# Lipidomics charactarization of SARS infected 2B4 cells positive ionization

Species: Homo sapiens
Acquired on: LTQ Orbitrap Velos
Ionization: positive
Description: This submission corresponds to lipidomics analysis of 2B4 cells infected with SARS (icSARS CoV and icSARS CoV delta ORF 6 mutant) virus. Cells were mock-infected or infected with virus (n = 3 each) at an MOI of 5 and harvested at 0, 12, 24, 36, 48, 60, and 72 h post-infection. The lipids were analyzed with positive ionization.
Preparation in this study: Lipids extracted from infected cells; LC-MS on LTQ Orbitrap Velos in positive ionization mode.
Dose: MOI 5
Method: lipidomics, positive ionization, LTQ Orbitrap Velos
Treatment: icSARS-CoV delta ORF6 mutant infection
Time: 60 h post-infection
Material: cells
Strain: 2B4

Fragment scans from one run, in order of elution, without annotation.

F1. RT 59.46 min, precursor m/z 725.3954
mz Height
351.3278 100
708.1652 63
364.2463 37
365.2333 35
333.3458 25
339.9503 21
666.5899 20
362.2427 10
361.2303 9
627.6318 6
682.6016 5

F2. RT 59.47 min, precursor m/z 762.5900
mz Height
184.0230 100
184.9886 22
577.5441 20
185.9894 8

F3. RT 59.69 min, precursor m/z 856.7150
mz Height
184.0206 100
838.7249 28
797.6306 19
715.7131 18
796.6582 14
856.7251 8
769.5212 7
185.0266 6
694.7104 5
791.6678 5
676.7593 5
770.6429 4

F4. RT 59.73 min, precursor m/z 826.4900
mz Height
809.4966 100
452.4768 86
627.5589 37
451.4579 24
808.8613 14
766.6270 10
184.0103 7
767.6236 5

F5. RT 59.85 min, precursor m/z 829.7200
mz Height
184.0152 100
688.6918 20
811.7438 19
184.9294 6

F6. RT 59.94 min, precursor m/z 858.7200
mz Height
184.0331 100
185.0128 18
717.7186 16
815.6187 13
840.7078 9
282.9966 8
673.5773 8
696.8032 6
474.3696 4
799.6387 4

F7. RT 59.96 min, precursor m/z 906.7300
mz Height
183.9885 100
429.0291 24
355.0839 14
888.8486 10
605.5941 9
646.6215 7
503.1171 7
889.7065 7
592.4633 7
184.9331 6
770.6072 6
847.5505 5
723.8127 5
286.9643 4

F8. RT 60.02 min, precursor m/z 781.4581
mz Height
407.3834 100
389.3839 45
656.6731 40
657.6697 24
764.4667 21
339.9894 13
763.7311 9
392.2844 8
721.5466 8
640.6008 6
420.3756 5
722.5304 5
393.2758 5

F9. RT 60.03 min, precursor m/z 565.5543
mz Height
309.2710 100
253.2011 44
291.2393 37
297.2233 34
169.0985 31
183.1303 24
197.1541 22
155.0630 21
141.1352 16
239.2448 15
127.0372 15
281.2799 13
211.2083 10
113.0533 9
547.5374 9
257.2818 7
123.0532 6
341.2965 5
151.1861 5
137.0535 4
327.2684 4

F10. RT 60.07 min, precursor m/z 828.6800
mz Height
184.0320 100
687.6766 79
666.7329 19
629.6104 17
810.6514 8

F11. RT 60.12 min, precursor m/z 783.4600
mz Height
723.5181 100
407.4041 90
409.4218 73
724.5151 61
408.4273 51
766.4365 43
389.4611 36
391.3961 29
184.0221 28
390.4122 17
599.5335 16
339.9791 13
341.9802 12
600.5784 11
765.7666 10
341.0063 7
658.6465 4

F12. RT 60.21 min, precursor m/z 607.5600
mz Height
267.2290 100
551.3406 88
249.2063 21
266.2406 13
265.2166 13
137.0393 10
495.2764 9
151.1117 9
589.6238 7
268.1949 7
323.2709 6
165.1073 6
179.1792 5
295.2709 5
239.1820 4
